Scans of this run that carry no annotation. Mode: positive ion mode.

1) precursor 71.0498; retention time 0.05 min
(71.0497 100)  (53.0393 19)
(58.7833 3)  (67.8315 3)
(68.3998 3)

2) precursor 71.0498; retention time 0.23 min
(56.9655 100)  (71.0497 26)
(58.9615 20)  (68.0121 8)
(67.5104 5)  (68.5084 4)
(54.2956 4)

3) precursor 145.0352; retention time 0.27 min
(122.0193 100)  (97.0079 12)
(121.9662 10)  (84.9601 8)
(78.9975 7)  (60.9871 5)
(62.9297 4)  (104.0088 4)
(145.0351 2)

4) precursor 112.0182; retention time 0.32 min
(89.0023 100)  (98.0076 59)
(70.9424 16)  (88.9527 7)
(88.0046 7)  (56.9655 7)
(77.0133 6)  (97.0098 5)
(107.0130 3)  (70.9585 3)
(79.9969 3)  (68.0082 3)
(86.0185 2)

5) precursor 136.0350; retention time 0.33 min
(122.0193 100)  (113.0191 32)
(136.0350 23)  (91.0546 21)
(99.0037 19)  (97.0078 12)
(78.9976 6)  (104.0091 6)
(118.0651 4)  (80.9932 3)
(126.9553 2)

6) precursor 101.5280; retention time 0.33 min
(56.9655 100)  (79.0183 57)
(88.0235 19)  (70.0131 17)
(97.0079 3)

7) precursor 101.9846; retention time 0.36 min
(56.9655 100)  (79.0184 52)
(88.0235 22)  (70.0131 13)
(97.0080 2)

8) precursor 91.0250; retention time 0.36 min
(56.9655 100)  (79.0184 15)
(88.0235 4)  (70.0132 4)

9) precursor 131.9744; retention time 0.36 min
(122.0193 100)  (99.0035 57)
(86.0968 20)  (97.0079 14)
(78.9975 5)  (80.9931 5)
(104.0089 3)  (60.9871 3)

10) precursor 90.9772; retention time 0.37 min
(56.9655 100)  (79.0184 16)
(88.0235 6)  (70.0131 4)

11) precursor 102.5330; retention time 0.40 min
(56.9655 100)  (79.0184 37)
(88.0235 19)  (70.0131 13)

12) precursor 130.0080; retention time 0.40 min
(97.0079 100)  (88.9530 26)
(120.0236 26)  (78.9975 20)
(84.0448 7)  (106.9633 5)
(60.9871 4)  (130.0078 4)
(68.9526 3)  (102.0132 3)
(74.0242 2)  (60.9583 2)

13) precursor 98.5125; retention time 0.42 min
(56.9655 100)  (87.0044 47)
(77.9993 7)  (72.9376 6)
(90.9481 4)  (96.0096 4)

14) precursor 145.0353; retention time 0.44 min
(122.0193 100)  (97.0079 11)
(84.9601 10)  (78.9975 7)
(60.9871 5)  (104.0088 3)
(145.0349 3)  (121.9665 2)

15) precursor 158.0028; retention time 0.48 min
(125.0025 100)  (97.0079 64)
(106.9921 60)  (78.9975 24)
(84.9601 10)  (148.0184 3)
(130.0079 3)  (56.9655 3)
(111.9684 3)  (102.9704 2)
(60.9870 2)  (158.0028 2)
(112.1123 2)

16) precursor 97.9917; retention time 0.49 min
(56.9655 100)  (87.0044 14)
(77.9993 2)

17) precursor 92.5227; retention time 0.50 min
(60.9583 100)  (81.0147 17)
(90.0199 10)

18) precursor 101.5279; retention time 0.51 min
(56.9655 100)  (79.0183 55)
(88.0235 20)  (70.0131 17)
(97.0079 2)

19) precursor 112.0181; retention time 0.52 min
(89.0023 100)  (98.0075 60)
(70.9423 16)  (77.0133 16)
(56.9655 12)  (88.9527 7)
(88.0048 6)  (97.0101 6)
(68.0082 5)  (86.0185 5)
(84.0811 5)  (107.0126 3)

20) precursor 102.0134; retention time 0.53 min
(56.9655 100)  (79.0184 50)
(88.0235 22)  (70.0131 15)

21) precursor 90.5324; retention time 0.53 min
(56.9655 100)  (79.0184 16)
(88.0235 8)  (70.0131 4)

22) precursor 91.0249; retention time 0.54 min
(56.9655 100)  (79.0183 14)
(88.0235 8)  (70.0133 4)
(77.0133 2)

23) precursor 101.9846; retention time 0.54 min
(56.9655 100)  (79.0183 52)
(88.0235 24)  (70.0131 14)

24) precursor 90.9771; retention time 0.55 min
(56.9655 100)  (79.0184 18)
(70.0132 5)  (88.0235 5)

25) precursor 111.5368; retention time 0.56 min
(88.0046 100)  (97.0098 52)
(89.0024 48)  (56.9656 30)
(98.0075 27)  (88.0236 19)
(77.0135 16)  (70.9423 11)
(60.0449 4)  (61.0402 4)
(58.0756 3)  (54.9127 3)

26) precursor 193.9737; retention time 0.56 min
(135.0440 100)  (58.0658 25)
(107.0493 18)  (170.9733 3)
(141.9705 2)

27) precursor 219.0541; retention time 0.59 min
(84.9601 100)  (161.0120 46)
(172.9527 17)  (143.0013 15)
(219.0536 14)  (102.9705 14)
(56.9655 13)  (201.0433 11)
(116.9636 8)  (195.9431 8)
(131.9869 6)  (154.9421 6)
(149.9612 6)  (88.9531 6)
(191.0596 6)  (90.9481 5)
(115.0065 5)  (134.9736 5)
(72.9377 4)  (179.0224 4)
(190.9630 4)  (136.9312 4)

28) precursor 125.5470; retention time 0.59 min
(84.9601 100)  (98.9756 36)
(116.9860 21)  (56.9655 13)
(102.9705 11)  (97.9916 4)

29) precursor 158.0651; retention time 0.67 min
(98.9757 100)  (116.9861 91)
(134.9965 54)  (56.9655 11)
(140.0019 4)  (153.0070 4)
(61.0292 4)  (125.0025 3)

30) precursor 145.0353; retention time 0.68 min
(122.0193 100)  (56.9655 63)
(97.0079 13)  (84.9601 11)
(78.9975 6)  (121.9662 4)
(145.0352 3)  (60.9871 3)
(104.0088 3)  (102.9703 3)
(116.9859 2)  (135.0078 2)

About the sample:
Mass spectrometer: Q Exactive Plus
Sample: material: backyard soil; state: FL; method: C18 reverse phase, positive mode, Q Exactive Plus; setting: city: Palm Bay; extract: methanol/dichloromethane/ethyl acetate/acetonitrile 1:1:1:1
Dataset: Universtiy of Oklahoma USA soils 2019
